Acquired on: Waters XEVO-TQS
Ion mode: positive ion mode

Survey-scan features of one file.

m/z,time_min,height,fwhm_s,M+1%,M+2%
252.813,7.80,2.0e7,159,-,-
252.877,7.80,2.0e7,156,-,-
252.941,7.80,2.0e7,172,-,-
252.621,7.80,1.8e7,144,-,-
252.685,7.80,1.7e7,144,-,-
250.509,7.80,1.7e7,140,-,-
144.939,7.80,1.7e7,68,-,-
252.557,7.80,1.7e7,144,-,-
253.197,7.80,1.5e7,125,-,-
144.811,7.80,1.4e7,64,-,-
250.445,7.80,1.4e7,115,-,-
144.747,7.80,1.4e7,39,-,-
751.210,7.80,1.1e7,30,-,-
751.082,7.80,1.1e7,115,-,-
250.637,7.86,2.0e7,175,-,-
750.954,7.86,1.3e7,109,-,-
339.557,7.86,1.2e7,64,-,-
339.941,7.86,1.1e7,93,-,-
622.426,7.93,1.8e7,191,-,-
117.985,7.93,1.6e7,147,-,-
341.797,7.93,1.6e7,134,-,-
622.554,7.93,1.5e7,99,-,-
754.218,7.93,1.3e7,87,-,-
754.154,7.93,1.3e7,121,-,-
750.890,7.93,1.2e7,125,-,-
751.146,7.93,1.2e7,71,-,-
402.163,7.93,1.2e7,197,-,-
754.474,7.93,1.2e7,64,-,-
750.762,7.93,1.2e7,109,-,-
622.682,7.93,1.1e7,74,-,-
798.255,7.93,1.0e7,90,-,-
341.477,7.98,1.5e7,112,-,-
341.669,7.98,1.4e7,140,-,-
578.580,7.98,1.4e7,134,-,-
709.990,7.98,1.3e7,181,-,-
341.413,7.98,1.3e7,109,-,-
341.349,7.98,1.1e7,99,-,-
534.669,7.98,1.1e7,74,-,-
340.069,7.98,1.0e7,20,-,-
253.133,8.03,1.7e7,140,-,-
446.141,8.03,1.4e7,185,-,-
145.003,8.03,1.3e7,99,-,-
145.067,8.03,1.3e7,58,-,-
342.053,8.03,1.3e7,125,-,-
339.813,8.03,1.2e7,112,-,-
754.346,8.03,1.2e7,80,-,-
578.644,8.03,1.2e7,83,-,-
145.195,8.03,1.2e7,30,-,-
402.419,8.03,1.1e7,68,-,-
339.685,8.03,1.1e7,106,-,-
250.893,8.09,2.1e7,156,-,-
252.749,8.09,1.8e7,194,-,-
251.149,8.09,1.8e7,169,-,-
710.374,8.09,1.3e7,128,-,-
445.821,8.09,1.3e7,134,-,-
252.429,8.09,1.2e7,80,-,-
622.170,8.14,2.1e7,194,-,-
149.804,8.14,1.9e7,96,-,-
489.989,8.14,1.7e7,226,-,-
489.861,8.14,1.7e7,172,-,-
666.272,8.14,1.6e7,169,-,-
490.373,8.14,1.6e7,175,-,-
446.333,8.14,1.4e7,125,-,-
161.777,8.14,1.1e7,57,-,-
798.127,8.14,1.1e7,60,-,-
150.189,8.19,2.1e7,99,-,-
622.362,8.19,1.9e7,223,-,-
150.317,8.19,1.9e7,102,-,-
621.978,8.19,1.9e7,210,-,-
250.573,8.19,1.9e7,144,-,-
149.740,8.19,1.8e7,87,-,-
252.493,8.19,1.4e7,118,-,-
577.684,8.19,1.3e7,115,-,-
145.131,8.19,1.2e7,52,-,-
149.932,8.24,2.1e7,99,-,-
533.965,8.24,2.1e7,204,-,-
578.260,8.24,2.1e7,204,-,-
251.021,8.24,2.0e7,153,-,-
622.106,8.24,1.9e7,210,-,-
251.213,8.24,1.5e7,106,-,-
798.191,8.24,1.2e7,71,-,-
150.445,8.24,9.7e6,51,-,-
578.132,8.30,2.1e7,226,-,-
578.068,8.30,2.0e7,200,-,-
578.452,8.30,1.8e7,159,-,-
490.245,8.30,1.8e7,194,-,-
118.305,8.30,1.5e7,106,-,-
666.016,8.30,1.5e7,159,-,-
710.118,8.30,1.5e7,238,-,-
710.246,8.30,1.4e7,210,-,-
665.760,8.30,1.3e7,99,-,-
709.862,8.30,1.3e7,109,-,-
339.749,8.30,1.2e7,99,-,-
342.117,8.30,1.1e7,102,-,-
489.669,8.30,1.1e7,51,-,-
117.857,8.35,1.8e7,125,-,-
578.516,8.35,1.7e7,156,-,-
710.182,8.35,1.6e7,181,-,-
117.921,8.35,1.5e7,121,-,-
117.793,8.35,1.4e7,87,-,-
